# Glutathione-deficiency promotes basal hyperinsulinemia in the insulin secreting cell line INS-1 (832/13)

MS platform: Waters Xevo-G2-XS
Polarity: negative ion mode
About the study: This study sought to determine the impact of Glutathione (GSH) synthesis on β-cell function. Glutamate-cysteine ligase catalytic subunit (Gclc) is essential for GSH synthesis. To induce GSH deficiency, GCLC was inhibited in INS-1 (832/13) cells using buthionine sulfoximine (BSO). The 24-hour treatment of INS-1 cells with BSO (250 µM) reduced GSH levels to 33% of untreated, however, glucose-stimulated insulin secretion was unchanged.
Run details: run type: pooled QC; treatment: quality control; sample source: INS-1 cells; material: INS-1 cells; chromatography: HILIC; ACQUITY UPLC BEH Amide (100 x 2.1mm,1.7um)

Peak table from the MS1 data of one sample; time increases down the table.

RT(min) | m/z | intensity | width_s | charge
2.30 | 755.483 | 1.1e4 | 7 | -
2.30 | 659.463 | 1.1e4 | 4 | -
2.30 | 554.287 | 1.1e4 | 11 | -
2.30 | 553.274 | 7.2e3 | 12 | -
2.30 | 791.069 | 6.6e3 | 2 | -
2.30 | 717.010 | 6.4e3 | 2 | -
2.31 | 776.830 | 1.7e4 | 2 | -
2.31 | 734.477 | 1.6e4 | 2 | 1
2.31 | 704.463 | 1.3e4 | 3 | 1
2.31 | 556.306 | 7.8e3 | 2 | -
2.31 | 735.491 | 7.2e3 | 6 | -
2.31 | 872.571 | 1.4e4 | 4 | 1
2.31 | 858.541 | 8.2e3 | 6 | 1
2.32 | 528.271 | 5.9e4 | 9 | 1
2.32 | 645.449 | 5.1e4 | 4 | 1
2.32 | 702.509 | 4.6e4 | 3 | 1
2.32 | 667.433 | 8.0e3 | 7 | 1
2.32 | 530.284 | 6.9e3 | 14 | -
2.32 | 643.433 | 1.8e4 | 4 | 1
2.32 | 727.454 | 1.6e4 | 4 | -
2.32 | 710.476 | 1.3e4 | 3 | 1
2.32 | 256.237 | 1.0e4 | 1 | -
2.33 | 617.416 | 9.3e3 | 5 | 1
2.33 | 674.481 | 1.7e4 | 7 | 1
2.33 | 781.501 | 6.4e3 | 6 | -
2.34 | 690.507 | 8.1e4 | 3 | 1
2.34 | 712.492 | 2.8e4 | 6 | 1
2.34 | 704.520 | 1.3e4 | 3 | -
2.34 | 796.560 | 9.2e3 | 2 | -
2.34 | 480.306 | 8.1e3 | 4 | -
2.34 | 660.462 | 7.0e3 | 8 | -
2.35 | 262.084 | 6.6e3 | 7 | -
2.35 | 619.428 | 6.3e3 | 3 | -
2.36 | 676.489 | 8.1e3 | 3 | 1
2.36 | 722.504 | 3.8e4 | 4 | -
2.36 | 736.509 | 3.5e4 | 3 | 1
2.36 | 662.475 | 2.4e4 | 2 | 1
2.36 | 686.476 | 2.3e4 | 6 | 1
2.37 | 248.973 | 1.9e4 | 7 | -
2.38 | 234.920 | 7.6e3 | 6 | -
